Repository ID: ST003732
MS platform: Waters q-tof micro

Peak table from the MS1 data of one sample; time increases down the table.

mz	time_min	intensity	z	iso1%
840.552	3.75	2.9e3	1	46
1130.800	3.75	1.4e3	-	-
814.541	3.76	8.9e3	1	47
662.475	3.76	2.4e3	1	28
765.590	3.76	1.4e3	-	-
764.553	3.77	9.6e3	-	-
846.527	3.77	6.3e3	1	49
841.561	3.77	1.8e3	-	-
908.525	3.77	1.5e3	-	-
742.540	3.77	7.2e3	1	51
689.558	3.77	6.0e3	-	-
692.524	3.77	1.1e4	1	42
723.542	3.77	9.1e3	-	-
810.597	3.77	3.3e3	1	42
814.611	3.77	2.6e3	1	47
784.563	3.77	1.8e3	-	-
816.550	3.77	1.6e3	-	-
858.597	3.77	1.5e3	-	-
688.528	3.78	2.7e3	-	-
760.499	3.78	1.7e3	-	-
760.588	3.78	1.4e3	-	-
724.544	3.78	3.7e3	-	-
841.567	3.78	1.4e3	-	-
790.572	3.79	1.0e4	1	59
699.543	3.79	6.0e3	1	44
789.529	3.79	3.1e3	-	-
680.556	3.79	2.1e3	1	35
870.532	3.79	4.8e3	1	40
734.565	3.79	3.6e3	-	-
715.528	3.79	1.9e3	-	-
873.548	3.79	1.5e3	-	-
818.509	3.80	7.9e3	1	46
714.536	3.80	3.3e3	-	-
766.535	3.80	2.8e3	1	50
770.560	3.80	1.4e3	-	-
838.606	3.80	1.9e3	-	-
698.556	3.80	1.9e3	-	-
908.622	3.80	1.7e3	1	63
688.493	3.80	6.1e3	1	61
810.584	3.80	2.6e3	-	-
